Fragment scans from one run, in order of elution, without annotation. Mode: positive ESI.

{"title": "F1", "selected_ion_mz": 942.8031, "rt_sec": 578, "data": [[942.802, 100], [907.773, 67], [605.548, 21], [934.752, 15], [623.500, 14], [934.816, 12], [625.516, 12], [577.518, 9], [651.530, 7], [622.490, 4], [925.771, 4], [603.533, 3], [645.541, 3], [285.221, 2]]}

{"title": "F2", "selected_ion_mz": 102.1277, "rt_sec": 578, "data": [[102.129, 100], [60.047, 29], [60.084, 28], [58.068, 2], [74.098, 1]]}

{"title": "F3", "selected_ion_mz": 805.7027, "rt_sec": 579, "data": [[786.598, 100], [805.700, 63], [184.073, 17], [758.566, 13], [59.063, 11]]}

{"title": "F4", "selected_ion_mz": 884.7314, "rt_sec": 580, "data": [[884.742, 100], [845.657, 65], [575.503, 20], [848.665, 17], [573.484, 12], [867.701, 10], [601.516, 5], [577.519, 5], [848.757, 4], [599.504, 4], [849.693, 4], [848.716, 3], [600.506, 3], [184.075, 2]]}

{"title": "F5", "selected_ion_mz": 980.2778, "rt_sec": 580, "data": [[980.273, 100], [429.089, 15], [963.727, 13], [503.108, 12], [355.071, 9], [299.062, 5], [281.052, 4], [910.748, 3], [963.251, 2], [359.029, 2], [415.037, 2], [221.084, 2], [239.095, 2], [599.502, 2]]}

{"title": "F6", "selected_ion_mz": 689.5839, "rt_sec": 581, "data": [[689.578, 100], [369.353, 75], [321.242, 31], [504.310, 4], [205.157, 4], [303.233, 4], [135.116, 3], [368.178, 3], [147.118, 3], [161.128, 3], [319.219, 3], [287.275, 3], [273.253, 3], [149.134, 2]]}

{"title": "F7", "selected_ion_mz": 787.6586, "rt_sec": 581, "data": [[726.656, 100], [787.659, 99], [184.073, 72], [453.392, 48], [467.409, 32], [537.489, 24], [509.456, 20], [481.424, 18], [551.503, 13], [439.377, 9], [523.469, 7], [185.077, 7], [565.513, 5], [495.444, 5]]}

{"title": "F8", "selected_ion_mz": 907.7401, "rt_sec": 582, "data": [[895.737, 100], [907.751, 61], [895.664, 14], [599.492, 6], [578.518, 6], [600.497, 5], [878.718, 5], [598.484, 5], [597.477, 4], [577.520, 4], [605.549, 4], [604.537, 4], [822.672, 3], [895.820, 3]]}

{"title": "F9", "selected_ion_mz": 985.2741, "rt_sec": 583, "data": [[916.735, 100], [985.273, 96], [617.513, 23], [597.487, 17], [603.533, 12], [899.758, 10], [619.527, 9], [595.471, 8], [601.517, 8], [621.486, 8], [571.473, 8], [615.496, 6], [881.752, 6], [899.708, 6]]}

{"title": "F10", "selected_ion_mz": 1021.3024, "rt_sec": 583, "data": [[1021.302, 100], [985.266, 72], [985.707, 38], [916.738, 15], [59.063, 6], [617.513, 4], [916.791, 4], [899.769, 4], [821.657, 3], [985.837, 3], [431.087, 3], [597.490, 3], [968.242, 3], [504.115, 2]]}

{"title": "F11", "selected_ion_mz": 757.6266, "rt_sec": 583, "data": [[757.625, 100], [369.351, 56], [682.610, 11], [665.584, 5], [297.245, 3], [184.074, 3], [279.232, 2], [665.450, 2], [287.272, 2], [647.628, 2]]}

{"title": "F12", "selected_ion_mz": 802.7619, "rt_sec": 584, "data": [[757.626, 100], [802.760, 18], [784.750, 17], [369.349, 12], [184.073, 7], [682.610, 6], [757.556, 6], [601.519, 5], [481.427, 4], [502.500, 4], [785.670, 4], [739.602, 3], [522.520, 3], [264.269, 3]]}

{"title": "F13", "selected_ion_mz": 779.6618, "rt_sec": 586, "data": [[481.424, 100], [519.440, 58], [482.426, 56], [561.485, 54], [479.409, 45], [562.491, 44], [520.443, 43], [505.424, 39], [575.502, 27], [744.624, 26], [480.412, 24], [576.506, 24], [506.427, 23], [493.424, 22]]}

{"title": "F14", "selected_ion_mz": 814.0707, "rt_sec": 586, "data": [[783.645, 100], [783.573, 25], [184.073, 22], [779.696, 15], [481.421, 3]]}

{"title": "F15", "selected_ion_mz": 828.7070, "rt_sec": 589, "data": [[828.701, 100], [810.749, 94], [810.598, 66], [810.659, 50], [551.501, 35], [523.470, 13], [184.074, 13], [746.625, 9], [467.408, 8], [495.440, 7], [509.452, 6], [811.678, 5], [507.438, 4], [571.466, 4]]}

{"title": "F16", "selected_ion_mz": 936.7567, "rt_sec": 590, "data": [[936.762, 100], [927.776, 46], [625.517, 27], [919.738, 9], [623.503, 3], [615.500, 3], [339.289, 3], [649.520, 3], [863.655, 3], [627.534, 3], [88.113, 2]]}

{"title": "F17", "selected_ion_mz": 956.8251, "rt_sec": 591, "data": [[942.750, 100], [956.818, 79], [623.502, 23], [621.486, 16], [597.486, 9], [874.694, 9], [925.725, 7], [645.483, 5], [88.113, 5], [647.503, 3]]}

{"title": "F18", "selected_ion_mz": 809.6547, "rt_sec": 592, "data": [[804.703, 100], [809.657, 72], [547.467, 17], [507.440, 17], [509.454, 15], [559.470, 14], [545.457, 13], [804.770, 13], [505.423, 12], [575.502, 10], [522.524, 9], [587.502, 8], [603.535, 8], [531.440, 7]]}

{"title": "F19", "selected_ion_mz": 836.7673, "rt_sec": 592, "data": [[836.763, 100], [88.114, 25], [577.516, 19], [809.657, 9], [549.485, 5], [804.702, 4], [809.723, 3], [809.594, 2], [551.502, 2], [605.545, 2], [523.470, 1], [819.698, 1], [575.501, 1], [563.464, 1]]}

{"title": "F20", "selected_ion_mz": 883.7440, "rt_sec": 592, "data": [[573.487, 100], [571.472, 84], [883.747, 68], [597.485, 65], [599.502, 25], [851.708, 25], [595.470, 17], [868.733, 16], [569.455, 7], [833.694, 5], [601.515, 5], [261.222, 4], [59.063, 4], [337.275, 4]]}

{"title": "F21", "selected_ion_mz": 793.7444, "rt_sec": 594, "data": [[576.505, 100], [496.443, 91], [520.444, 85], [548.474, 72], [495.441, 60], [494.428, 57], [519.440, 48], [522.459, 42], [575.502, 38], [493.424, 35], [547.471, 32], [521.455, 21], [550.490, 19], [604.536, 19]]}

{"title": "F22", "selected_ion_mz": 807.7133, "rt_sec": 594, "data": [[576.505, 100], [496.442, 85], [520.443, 76], [548.473, 70], [495.438, 54], [494.425, 53], [807.709, 49], [519.438, 45], [575.500, 39], [522.457, 34], [547.467, 32], [493.423, 25], [550.490, 19], [604.537, 18]]}

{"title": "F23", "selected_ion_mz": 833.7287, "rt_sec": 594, "data": [[833.729, 100], [830.718, 47], [59.063, 14], [535.470, 10], [533.453, 10], [573.487, 6], [559.471, 5], [571.471, 5], [813.692, 4], [599.507, 4], [585.486, 3], [545.454, 3], [601.512, 2], [547.470, 2]]}

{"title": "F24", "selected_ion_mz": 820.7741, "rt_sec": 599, "data": [[523.462, 100], [522.458, 94], [521.449, 79], [603.523, 64], [547.462, 63], [575.493, 60], [520.442, 48], [546.458, 46], [574.488, 41], [602.519, 39], [803.700, 38], [549.477, 37], [577.507, 32], [548.473, 31]]}

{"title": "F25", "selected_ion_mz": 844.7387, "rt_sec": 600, "data": [[547.466, 100], [599.497, 83], [844.729, 63], [827.704, 63], [573.482, 57], [545.453, 37], [549.485, 31], [601.513, 23], [571.469, 20], [809.696, 11], [263.236, 9], [575.499, 8], [842.027, 6], [548.996, 6]]}

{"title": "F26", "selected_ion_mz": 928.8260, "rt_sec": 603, "data": [[928.828, 100], [885.669, 37], [102.129, 25], [885.762, 12], [911.727, 4]]}

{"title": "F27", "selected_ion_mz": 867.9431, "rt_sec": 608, "data": [[832.736, 100], [535.471, 51], [573.487, 37], [561.487, 29], [559.470, 28], [575.502, 26], [537.487, 21], [88.113, 18], [587.503, 17], [547.472, 17], [533.456, 14], [579.523, 11], [580.527, 10], [815.708, 9]]}

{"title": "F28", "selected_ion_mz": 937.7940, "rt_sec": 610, "data": [[937.794, 100], [911.776, 24], [908.766, 11], [59.063, 8], [901.720, 4], [826.688, 1], [589.517, 1], [587.504, 1], [908.840, 1], [911.651, 1], [891.738, 1], [911.681, 1], [563.493, 1], [810.591, 1]]}

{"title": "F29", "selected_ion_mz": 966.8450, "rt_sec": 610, "data": [[966.844, 100], [937.790, 21], [88.113, 19], [911.778, 2], [577.517, 1], [575.501, 1]]}

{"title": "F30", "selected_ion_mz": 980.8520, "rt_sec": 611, "data": [[966.842, 100], [980.857, 88], [102.128, 27], [963.723, 13], [966.668, 4], [577.519, 3]]}

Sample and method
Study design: Mouse dams were fed control, Mediterranean or Western high-fat diets, with or without bisphenol A, before and during pregnancy and lactation. Offspring were weaned onto control diet and their plasma was profiled by untargeted LC-MS at 10 months. The study asks whether prenatal diet affects metabolic programming.
This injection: run type: pooled QC
Study: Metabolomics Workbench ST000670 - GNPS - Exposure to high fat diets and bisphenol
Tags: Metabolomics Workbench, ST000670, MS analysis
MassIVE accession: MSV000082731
